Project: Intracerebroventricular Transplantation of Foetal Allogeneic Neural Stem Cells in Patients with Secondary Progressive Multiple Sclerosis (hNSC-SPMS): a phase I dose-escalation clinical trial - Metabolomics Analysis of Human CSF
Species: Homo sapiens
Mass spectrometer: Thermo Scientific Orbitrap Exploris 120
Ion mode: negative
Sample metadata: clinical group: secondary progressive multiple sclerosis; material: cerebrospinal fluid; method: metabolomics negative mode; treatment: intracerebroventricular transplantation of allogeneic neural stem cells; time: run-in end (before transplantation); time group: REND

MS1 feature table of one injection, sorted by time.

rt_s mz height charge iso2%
106 109.041 6.5e4 - -
107 188.972 2.4e5 1 -
107 174.955 1.7e5 - -
107 201.113 1.1e5 - -
107 183.103 7.2e4 - -
107 122.025 6.4e4 - -
107 151.043 1.7e5 1 -
107 271.070 1.1e5 - -
107 175.098 9.2e4 - -
107 345.094 7.1e4 - -
107 221.958 3.1e5 - -
107 85.030 1.7e5 - -
107 222.956 9.2e4 - -
107 203.991 7.7e4 - -
107 236.971 7.0e5 1 17
107 185.028 3.8e5 - -
107 261.134 2.6e5 - -
107 165.837 9.5e4 - -
108 157.087 4.9e5 1 -
108 177.968 3.8e5 1 -
108 126.905 1.6e5 - -
108 360.239 1.1e5 - -
108 151.040 9.3e4 - -
108 176.970 7.9e4 - -
108 207.012 2.1e5 - -
108 171.048 1.2e5 - -
108 163.840 1.0e5 - -
108 168.989 9.2e5 - -
108 107.038 6.4e5 - -
108 212.979 5.0e5 - -
108 178.067 2.4e5 - -
108 227.041 2.4e5 - -
108 213.026 2.1e5 - -
108 149.010 2.1e5 - -
108 183.005 1.2e5 - -
108 236.977 1.2e5 1 -
108 168.020 1.1e5 - -
108 182.009 6.8e4 - -
108 159.103 4.4e5 - -
108 185.075 3.5e5 - -
108 215.129 3.2e5 - -
108 165.056 1.6e5 - -
108 169.087 1.5e5 - -
108 287.150 1.4e5 - -
108 108.046 1.2e5 - -
108 100.934 9.0e4 - -
108 151.053 8.5e4 - -
108 403.197 8.0e4 - -
109 183.103 3.9e5 1 -
109 192.083 2.7e5 - -
109 275.150 1.0e5 - -
109 203.129 7.9e4 - -
109 214.145 5.1e5 - -
109 162.020 1.2e5 - -
109 257.139 1.1e5 - -
109 199.090 8.8e4 - -
109 213.113 6.9e4 - -
109 236.096 5.0e5 - -
109 417.213 1.7e5 - -
109 205.072 1.4e5 - -
109 263.060 1.3e5 - -
109 239.129 1.2e5 - -
109 193.090 1.2e5 - -
110 225.008 1.0e6 - -
110 148.040 4.9e5 - -
110 301.166 4.8e5 - -
110 278.995 3.1e5 - -
110 245.139 2.7e5 - -
110 114.934 2.4e5 - -
110 180.067 1.5e5 - -
110 269.140 9.4e4 - -
110 253.145 7.7e5 1 -
110 229.145 7.1e5 1 -
110 497.167 4.7e5 - -
110 149.061 4.4e5 - -
110 249.078 4.3e5 2 -
110 173.118 2.8e5 - -
110 359.171 1.7e5 - -
110 519.149 1.6e5 - -
110 226.007 1.3e5 - -
110 289.166 1.1e5 - -
110 209.085 7.9e4 - -
110 243.124 7.6e4 - -
110 431.229 7.0e5 1 -
110 255.088 6.2e5 - -
110 162.046 3.2e5 - -
110 180.056 3.0e5 - -
110 225.113 2.0e5 - -
110 241.144 1.9e5 - -
110 163.025 1.7e5 - -
110 194.906 1.5e5 - -
110 207.103 1.5e5 - -
110 235.101 8.8e4 - -
110 259.155 6.8e4 - -
110 228.161 1.1e6 - -
110 115.076 3.2e5 - -
110 225.062 1.5e5 - -
110 185.082 1.4e5 - -
110 157.069 1.3e5 - -
110 207.051 1.2e5 - -
